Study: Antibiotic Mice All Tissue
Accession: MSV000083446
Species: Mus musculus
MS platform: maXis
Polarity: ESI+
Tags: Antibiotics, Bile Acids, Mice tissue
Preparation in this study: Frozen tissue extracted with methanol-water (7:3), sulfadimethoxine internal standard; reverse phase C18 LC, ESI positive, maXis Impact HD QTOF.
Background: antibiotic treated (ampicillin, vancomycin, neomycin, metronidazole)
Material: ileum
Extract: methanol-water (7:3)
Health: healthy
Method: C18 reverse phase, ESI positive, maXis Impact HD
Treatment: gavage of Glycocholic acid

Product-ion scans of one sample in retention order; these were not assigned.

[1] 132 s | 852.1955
86.0922 5
87.1018 3
97.0291 4
185.1621 5
229.1549 13
231.1694 100
232.1732 12
248.0704 3
464.1226 3
585.2266 4
590.5014 3
622.0296 29
623.0437 7

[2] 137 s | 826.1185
146.0580 2
188.0696 53
189.0719 5
205.0963 22
622.0291 100
623.0342 14

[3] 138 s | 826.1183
146.0610 3
188.0698 52
189.0732 6
205.0966 18
206.1009 3
622.0288 100
623.0309 13

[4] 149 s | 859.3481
145.0507 5
147.0618 7
154.0505 5
163.0567 30
168.0651 11
173.0897 32
186.0832 9
204.0864 100
219.1379 6
261.1402 6
274.0948 6
274.1357 7
292.1045 9
325.1043 5
358.1435 7
366.1416 12
367.1479 9
397.1365 6
419.1965 6
431.2155 6
432.2023 5
454.1913 5
454.2204 8
492.1849 5
501.2768 5
528.2030 12
532.2928 7
533.2756 5
536.2567 7
572.1621 5
612.2682 5
704.2910 5
704.3444 25
705.3643 6
759.2014 5

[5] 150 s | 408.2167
102.0515 7
102.0786 7
110.0719 11
112.0494 15
120.0801 7
127.0868 10
129.0689 6
129.0994 7
136.0740 19
141.0661 8
142.0834 12
147.1094 14
152.0571 14
157.1332 8
159.0884 7
169.0962 11
182.0777 8
187.1058 100
188.0690 25
188.1076 11
189.0676 7
198.1209 7
199.1025 8
201.1177 12
209.0882 11
213.0822 7
215.1017 13
216.0900 7
226.1528 12
244.1658 45
245.1188 6
247.1035 9
257.1032 7
275.1095 6
293.1093 9
358.1773 7

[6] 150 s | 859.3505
97.0312 7
126.0442 6
138.0519 11
152.0535 12
163.0607 52
168.0657 29
173.0895 11
175.1071 6
186.0765 6
197.0438 6
204.0857 100
205.0865 12
216.0845 6
238.1230 10
322.1372 7
325.1113 12
356.1426 7
362.1644 7
366.1363 28
431.2153 18
434.2382 8
446.1213 6
478.2293 8
487.1773 6
501.2565 11
528.1799 19
529.2050 10
532.2621 14
616.7853 6
622.2951 7
690.2514 6
704.3440 47
705.3452 16
705.3947 8
852.3052 7
859.3572 11

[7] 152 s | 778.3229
127.0240 5
127.0391 10
130.0839 5
145.0529 10
163.0560 24
168.0595 8
173.0662 5
173.0913 19
174.0947 9
186.0740 11
201.0911 5
204.0528 5
204.0854 100
205.0872 9
213.1295 6
244.1305 4
274.1398 7
274.1724 5
325.1143 10
366.1419 12
393.1899 6
431.1701 5
454.7119 5
501.2703 8
502.2530 5
528.1991 5
532.2645 11
535.2189 5
564.1604 7
614.2274 6
704.3463 27
705.3396 7
764.3613 5
775.3871 4
776.3240 8
776.4131 4

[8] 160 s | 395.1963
84.0841 8
102.0569 8
103.0562 10
113.0697 20
120.0796 100
121.0891 9
130.0693 7
136.0723 30
141.0657 9
141.1024 7
144.0769 14
146.0597 13
146.0962 9
152.0694 7
156.0752 11
158.0956 7
159.0641 9
166.0853 6
169.0835 9
173.0740 6
183.1200 8
184.0705 7
186.1247 13
187.1001 8
188.0709 30
198.0887 8
199.0676 7
206.0704 10
213.1241 8
217.1315 6
221.1261 7
231.1086 10
237.1213 7
253.0973 8
278.1201 8
288.1409 6

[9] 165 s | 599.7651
136.0745 100
137.0809 10
147.1186 5
173.0888 7
175.0704 13
187.1072 11
188.0627 9
200.0986 6
203.0646 12
203.1006 7
205.0997 8
213.0909 6
221.1285 6
223.1079 6
227.1327 5
234.1403 12
235.1492 12
258.0956 5
261.0870 8
263.1473 7
310.1680 5
316.1086 6
316.1516 6
320.1107 10
348.1192 47
349.1216 9
357.1736 6
360.1348 8
362.2050 8
366.1216 29
367.1313 13
373.1293 5
435.1963 7
437.1968 5
456.2520 5
465.2148 15

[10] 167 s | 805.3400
104.0557 8
129.1026 57
138.0538 7
187.1047 11
200.1026 6
204.0884 10
213.0814 26
217.1153 6
221.0916 11
226.1181 21
244.1280 41
245.1320 8
298.1094 5
302.0999 7
337.1516 6
344.1281 18
345.1360 6
346.1357 7
355.1596 15
366.1363 6
371.1837 6
373.1707 44
385.1562 7
433.1766 41
434.1858 14
472.2387 7
518.2928 6
562.2649 7
585.2499 8
587.2175 6
622.2845 6
640.2945 10
671.2779 6
716.3052 6
803.3982 9
805.3418 100

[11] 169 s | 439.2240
110.0713 58
116.0713 4
120.0822 12
129.1009 6
130.0845 4
136.0769 10
141.1019 6
143.1172 49
144.1185 5
147.1085 5
156.0735 8
162.1030 9
169.0993 7
169.1316 5
171.1120 19
185.0919 5
199.1070 16
215.1388 100
216.1397 10
221.1024 18
227.1012 32
235.1222 5
239.1124 10
249.0984 12
267.1078 25
268.1097 5
295.1020 4
334.1873 7
352.1964 9
354.1705 10
356.1446 33
357.1474 7
378.1393 16
396.1498 26
397.1499 5
424.1474 20

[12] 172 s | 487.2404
132.1019 21
143.1170 12
147.0793 10
159.0760 9
171.1084 10
175.1186 8
185.0930 14
187.0727 21
187.1058 100
188.1158 8
195.0792 12
197.1283 12
199.1070 29
200.1141 10
200.1390 9
201.0813 11
201.1217 8
213.0844 8
215.1369 24
216.1027 10
217.1168 8
221.1047 8
227.0998 49
228.1026 9
229.1169 24
229.1517 25
231.0917 13
242.1488 11
243.1366 23
244.1309 9
258.1505 8
259.0979 8
284.1645 9
300.1482 9
356.1440 32
487.2415 24

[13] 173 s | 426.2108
84.0435 4
102.0556 13
129.1014 13
130.0860 5
136.0758 21
140.0678 5
147.1117 20
153.0673 3
154.0488 3
155.0802 4
158.0939 5
167.0876 5
172.0582 7
181.0604 28
187.1053 5
197.1256 9
199.0707 20
200.0548 8
213.0866 8
215.1373 13
217.0809 65
218.0809 5
219.1100 4
226.1521 19
229.1553 10
231.0961 4
235.1448 4
237.1218 23
238.1292 5
244.1638 100
245.0756 23
245.1662 17
265.1192 15
328.1101 9
343.2295 11
346.1200 5

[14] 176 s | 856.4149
110.0738 6
122.0281 6
126.0584 6
155.0818 6
174.0761 5
186.0343 6
200.1515 5
204.0837 5
216.1317 8
229.1501 7
231.1671 6
233.1384 5
237.1393 10
238.1291 6
259.0975 5
283.0459 5
286.1806 8
311.1277 7
314.1318 6
326.1191 6
345.1790 13
371.1836 6
373.1811 7
377.1752 5
412.6660 6
416.2551 7
438.2572 6
462.2366 5
473.1750 7
608.2634 6
630.3470 9
792.3527 6
815.3728 7
846.9896 10
854.4365 6
856.4180 100

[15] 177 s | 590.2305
86.0978 23
101.0715 14
130.0498 29
136.0778 10
141.0988 15
143.1173 16
157.1022 11
158.0268 13
158.0442 52
158.0940 16
171.1101 11
185.0910 13
187.1026 15
199.0697 17
200.1379 12
201.1242 40
203.0646 46
203.1037 12
203.1309 11
213.0811 27
215.0964 11
228.1333 10
229.1147 17
231.0586 54
245.1221 13
258.1071 18
258.1429 14
260.1951 12
273.0702 100
324.0825 11
332.1753 15
342.1335 14
370.0869 10
388.0981 18
473.1759 12
588.3069 18

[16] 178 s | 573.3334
129.1004 9
136.0724 6
155.0818 9
156.0756 13
157.0982 6
158.0908 7
167.0893 6
169.1311 6
171.1091 7
175.1208 37
183.1127 9
185.0902 34
186.0897 7
187.1383 8
197.1313 6
199.1118 5
201.1246 9
213.0840 9
215.1362 43
216.1416 11
228.1284 6
229.0872 7
229.1227 8
229.1547 8
230.1131 7
230.1313 7
231.1002 7
240.0960 7
243.1422 6
257.1260 13
259.1403 20
270.1812 11
298.1740 9
347.1624 5
399.2263 6
573.3340 100

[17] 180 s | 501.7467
129.1029 8
136.0722 12
143.1146 7
155.0820 8
157.1015 11
157.1336 9
171.1147 18
172.0629 8
175.1165 20
181.0583 7
185.0924 9
185.1278 32
187.0692 9
187.1091 14
195.0870 7
199.0754 12
201.0894 17
201.1233 12
215.1382 15
217.0818 100
218.0860 17
229.1189 13
232.1414 7
242.1479 8
244.0906 12
245.0770 91
246.0779 16
284.1974 10
285.1570 7
286.1385 12
298.1419 10
300.1513 8
315.1318 16
371.1884 10
413.2379 8
416.2670 15

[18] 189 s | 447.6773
86.0964 23
120.0816 19
129.1039 41
130.0823 16
136.0762 25
143.1194 25
147.1098 29
158.0944 14
159.0774 14
171.1126 21
173.1285 26
177.0894 15
187.1433 85
197.1283 37
199.1839 15
200.1386 38
201.1234 54
203.1018 23
203.1236 16
215.1372 100
216.1414 26
217.0780 30
217.1300 18
219.1308 39
227.0884 21
228.1364 16
229.1174 23
233.1471 17
240.1322 16
250.1261 20
258.1425 18
276.1292 17
276.1552 17
374.2431 23
429.2644 16
445.2708 22

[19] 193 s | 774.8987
213.1253 11
229.1495 9
232.1226 7
242.0797 11
243.1089 8
258.1470 9
261.1376 7
311.1692 14
316.1180 11
341.1807 7
342.1296 19
345.2046 12
360.1373 31
375.2191 14
388.1782 9
413.1662 100
414.1657 9
431.1706 74
432.1727 13
472.2697 11
482.2189 9
489.2013 7
528.2880 11
561.2394 8
599.2728 15
601.3043 9
640.3719 8
643.3260 8
670.3083 9
771.4116 8
771.4456 8
772.3951 9
772.4451 12
772.8530 7
773.3126 8
773.3960 11

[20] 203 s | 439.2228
102.0556 21
104.0533 14
110.0717 100
120.0812 34
129.1040 34
136.0767 24
143.1161 59
147.1118 18
155.0892 21
156.0752 24
171.1113 20
173.0922 13
175.1120 21
177.0518 15
186.1253 16
190.0987 13
197.1317 13
199.1102 28
214.1184 17
215.1366 91
216.1433 17
221.1073 20
221.1287 16
227.1014 29
229.1522 28
235.1167 35
236.1185 13
239.1131 19
249.0967 16
253.1267 18
266.1213 34
334.1842 24
356.1436 29
378.1330 19
396.1527 16
424.1449 27

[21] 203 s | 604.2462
110.0696 16
120.0779 16
129.1029 24
130.0505 31
136.0745 16
147.1118 13
158.0455 100
167.0805 13
169.1404 14
181.0654 13
183.1120 19
183.1490 14
185.0908 12
186.1208 15
195.0826 18
200.1379 18
201.1211 69
203.0625 26
212.1001 14
213.0864 28
215.1380 18
217.1515 13
229.1201 22
231.0588 95
231.0981 18
239.1109 12
242.1509 16
273.0687 67
298.1425 13
306.0717 17
311.1729 14
362.1340 15
370.0858 13
388.0984 16
389.1010 14
437.1681 14

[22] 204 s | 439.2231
110.0710 76
120.0834 10
129.1017 14
136.0762 15
143.1174 36
147.1140 9
155.0914 22
156.0769 24
171.1123 18
173.0942 8
183.1123 9
195.0851 9
199.1054 26
201.1231 13
203.0989 8
212.0989 9
213.1205 11
215.1378 100
221.1011 15
227.1021 31
229.1549 12
235.1136 18
239.1102 22
240.1149 8
244.1635 10
249.1001 11
253.1299 11
267.1064 29
352.1975 17
354.1686 16
356.1443 26
357.1775 10
378.1392 12
396.1524 28
397.1490 8
424.1420 14

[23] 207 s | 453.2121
86.0989 11
102.0540 16
110.0722 12
115.0835 8
116.0727 13
120.0799 83
129.1014 13
136.0768 22
147.1114 15
157.1356 10
166.0825 9
169.1336 8
173.1270 11
175.1168 32
177.0994 100
184.1076 9
185.1635 13
191.1182 12
201.1197 15
205.0964 47
213.1602 11
215.1357 11
226.1170 13
233.1605 9
235.1098 11
237.1201 9
253.0860 10
255.1433 29
261.1524 10
272.1682 17
277.1185 10
343.2099 33
344.2143 9
348.1864 11
372.1826 11
389.2086 12

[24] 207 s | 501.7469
86.0992 16
120.0810 28
129.1005 17
147.0733 15
147.1115 17
159.0763 18
172.0634 16
175.1211 30
176.1187 20
186.1171 16
187.0689 25
187.1091 15
187.1348 18
201.1199 30
213.0868 21
214.1176 35
215.1082 22
215.1387 49
217.0792 95
228.1301 22
229.1188 24
229.1508 21
231.0952 23
240.1030 16
242.1505 31
243.1313 51
245.0770 100
255.1366 17
272.1622 15
286.1420 20
300.1413 16
371.1987 17
385.2372 19
416.2659 22
499.2759 17
499.3096 19

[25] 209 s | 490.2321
120.0804 100
129.1039 22
136.0758 25
147.1126 19
168.0724 15
175.1161 38
177.1004 23
185.0932 15
185.1638 17
187.1077 17
191.1162 27
195.0741 15
197.1280 16
199.1081 16
201.1212 47
203.1023 99
209.0926 19
215.1367 54
227.1060 20
229.1160 32
229.1556 22
231.0956 63
232.1049 22
243.1315 78
244.1358 17
245.0755 23
246.1794 22
247.1257 19
255.1473 27
272.1349 21
272.1652 15
276.1325 37
343.2055 26
458.2342 40
470.3029 16
488.3044 45

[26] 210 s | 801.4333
187.1049 9
203.1004 51
204.1030 9
215.1408 8
243.1354 19
268.1590 9
274.1388 33
286.1718 33
292.1934 9
308.1718 10
314.1689 20
326.1688 19
339.2023 11
357.2085 16
379.2015 12
397.2079 53
398.2132 12
399.2591 11
415.2196 66
416.2230 23
442.2315 10
468.2464 34
486.2546 53
487.2562 20
500.3129 11
510.2870 14
528.3004 56
529.3117 25
554.3185 10
571.3475 24
581.3271 25
582.3494 11
599.3375 100
600.3392 54
601.3506 14
801.4307 23

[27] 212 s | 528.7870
86.0967 13
129.1013 35
136.0766 17
155.1140 14
171.1123 14
173.1277 11
185.0543 16
185.0900 15
187.1056 45
199.1787 11
200.1375 17
201.0904 21
201.1223 23
202.0843 33
203.0833 12
211.1373 20
212.0636 19
213.0502 21
213.0854 13
215.1384 85
217.0822 12
217.1153 36
229.1554 56
230.0768 100
230.1509 47
242.1496 14
243.1396 20
244.1642 13
249.1028 12
298.1426 21
300.1561 18
314.1693 13
315.2038 16
328.2219 14
343.1584 17
416.2490 17

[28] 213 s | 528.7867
86.0993 11
129.1004 27
136.0760 11
143.0447 15
147.1115 11
169.0981 12
171.1102 19
173.1301 12
175.1149 12
185.1284 10
187.1076 93
199.1052 10
199.1415 14
201.0880 11
201.1235 12
202.0826 23
211.1416 10
213.1255 13
213.1570 12
215.1358 50
217.1169 20
228.1323 15
229.1543 52
230.0748 100
230.1104 15
230.1517 32
231.0803 13
242.1468 12
243.1336 10
244.1616 10
299.1439 12
299.1679 20
300.1508 12
312.1552 10
314.1718 11
315.1583 10

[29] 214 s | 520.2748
86.0945 11
104.0543 11
110.0702 9
120.0814 46
129.1029 23
136.0754 20
141.0959 11
143.1165 27
147.1145 14
156.0787 8
158.0930 16
159.0786 11
171.1113 21
173.0943 13
175.1175 15
181.0646 9
187.0683 9
187.1281 8
189.0679 8
197.1216 9
201.1230 12
203.0732 17
203.1025 100
204.1068 13
205.0995 11
209.0996 10
215.1427 16
216.0988 15
216.1396 8
217.0794 11
225.1243 8
226.1207 8
231.0969 15
233.0949 9
258.1104 10
258.1479 8

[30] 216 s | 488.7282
86.0986 2
120.0808 100
121.0845 10
129.0663 6
136.0754 2
140.0800 2
175.1180 11
177.1009 15
191.1172 12
197.1307 3
201.1216 3
203.1007 9
205.0968 11
215.1369 6
219.1100 7
229.1504 3
231.1047 6
243.1331 3
244.0919 3
255.1433 22
256.1438 3
272.1706 11
276.1325 27
277.1364 4
288.0803 4
319.1757 3
326.1785 2
343.2065 29
344.2105 6
347.1678 2
359.1176 2
424.6985 2
458.2330 20
459.2332 4

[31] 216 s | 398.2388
86.0961 35
87.0977 15
110.0729 20
112.1147 13
120.0839 21
126.0562 15
129.0987 14
130.0848 30
136.0763 45
141.1011 23
147.1140 22
157.1305 20
158.0939 19
169.1347 15
175.1208 47
183.1201 15
183.1500 19
185.1670 14
187.1080 17
190.0935 15
195.1116 20
197.1245 13
199.1121 18
199.1798 85
200.1831 14
201.1228 24
203.1023 21
215.1398 100
216.1317 21
226.1155 14
227.1017 14
227.1743 18
235.1113 13
244.1346 19
280.1320 14
308.1573 13

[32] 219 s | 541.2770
86.0963 10
109.0350 6
116.0659 7
129.0940 9
136.0745 18
147.1043 8
173.0914 10
175.1116 6
185.1648 7
187.1144 13
187.1428 100
188.1032 7
188.1500 13
199.1765 7
200.0998 9
201.1258 11
207.0609 6
215.1383 43
216.0988 8
228.1086 6
228.1325 10
229.1524 9
235.1211 6
242.1456 6
256.0932 19
257.1548 7
258.1461 10
275.1632 7
284.1367 10
298.1764 7
300.1894 7
341.2239 6
343.2051 7
359.2102 6
480.1749 11
538.3011 7

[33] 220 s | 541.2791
84.0442 4
102.0559 11
129.1040 5
132.0996 4
136.0750 11
147.1171 7
155.0842 4
177.0498 5
187.0723 6
187.1062 12
187.1443 100
188.1408 7
200.1447 4
201.1241 10
203.0646 5
213.0829 7
215.1389 17
216.1388 8
217.0814 7
227.1012 5
228.0963 5
229.1551 7
233.1191 4
242.1479 4
251.1010 8
256.0905 5
257.1625 5
258.1455 6
272.1654 6
275.1680 7
278.1127 5
325.1381 4
325.1907 4
342.1812 4
359.1973 7
502.3016 5

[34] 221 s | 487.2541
120.0813 100
121.0830 6
129.0662 4
129.1030 8
132.1019 3
136.0728 5
155.0838 8
175.1185 10
177.0541 4
177.1002 22
178.1057 4
183.1491 5
191.1184 20
201.1273 3
203.1060 6
205.0947 10
212.1349 4
216.1014 5
219.1112 7
229.1212 4
231.1037 9
243.1327 4
244.0887 6
248.1371 4
255.1458 18
256.1416 5
272.1685 10
276.1331 27
277.1367 5
288.0799 3
343.2080 35
344.2081 7
359.1179 4
376.1954 3
458.2345 17
459.2453 5

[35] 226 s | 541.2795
86.0967 2
101.0722 4
129.1011 7
130.0835 2
136.0747 9
147.1123 5
173.0926 2
173.1258 2
187.1427 100
188.1466 13
200.1411 3
201.1229 3
203.0687 2
215.1377 19
216.1434 4
237.1332 3
244.1633 3
257.1584 3
258.1424 5
275.1685 8
278.1116 4
302.1663 4
388.2565 4
480.1708 7

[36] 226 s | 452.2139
86.0938 12
102.0565 14
110.0715 18
120.0816 26
129.1010 53
136.0755 100
145.0567 9
147.1121 21
157.0990 8
157.1331 44
173.0531 8
173.0931 8
173.1313 17
175.0687 20
175.1203 20
185.1279 10
186.1199 15
201.1221 39
203.0636 9
205.0933 9
213.0793 11
215.1382 19
217.0825 19
217.1192 19
229.1169 14
229.1563 12
235.1452 20
240.0985 9
240.1324 9
243.1330 12
245.0743 18
258.1471 12
276.1536 15
301.1890 10
387.1857 9
390.2465 12

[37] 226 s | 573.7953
104.0536 19
129.1015 65
130.0822 20
146.0630 46
147.0753 20
147.1142 22
173.1266 40
174.0582 27
183.1133 31
187.1431 28
199.1068 20
199.1774 24
201.1217 100
203.1004 20
215.0990 20
215.1382 59
226.1160 26
227.1748 35
228.1332 20
228.1785 21
229.1159 34
229.1549 36
230.0787 20
231.1002 44
243.1316 32
244.1697 19
257.1606 30
258.1444 37
296.1924 69
328.2137 19
348.1789 38
415.2566 33
553.2999 22
571.2999 49
571.3447 56
573.7953 57

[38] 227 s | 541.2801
86.0974 2
101.0722 5
129.1025 5
136.0750 4
143.1188 4
147.1131 3
157.0590 2
169.1296 2
185.0905 2
187.1431 100
188.1467 13
200.1390 2
201.1250 5
203.0688 3
203.1015 2
215.1377 23
216.1421 3
229.1527 2
243.1496 2
244.1652 2
251.1039 2
257.1598 2
258.1405 6
275.1675 10
366.1256 3
388.2509 4
480.1721 7
481.1743 3
502.2820 3
539.3193 2

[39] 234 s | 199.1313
79.0524 4
82.0531 4
83.0578 13
84.0447 7
84.0831 24
92.0589 6
93.0439 11
95.0633 15
96.0817 5
100.0807 4
103.0518 8
104.8804 4
107.0562 5
110.0712 100
111.0739 15
120.0824 5
122.0694 5
129.1009 8
130.0620 13
135.0908 7
136.0493 8
136.0908 5
146.0588 7
147.1081 9
148.0902 6
156.0756 5
158.0924 5
159.0901 5
160.1106 5
170.0573 6
176.0858 7
178.1345 16
195.1448 6

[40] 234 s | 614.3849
84.0814 12
110.0727 11
129.1021 18
136.0748 8
141.1024 7
155.1172 18
157.0960 10
171.1126 29
177.0529 25
185.0906 12
185.1631 8
187.1038 7
199.1082 8
199.1802 7
200.1352 9
201.1231 13
209.0932 7
211.1454 7
214.1877 8
215.1374 100
216.1376 10
217.0852 8
227.1018 10
228.1329 8
229.1483 10
242.1814 7
244.1305 7
244.1664 13
270.1801 20
302.1653 9
326.1716 7
329.2136 8
371.2296 8
382.2419 21
400.2468 10
614.3792 31
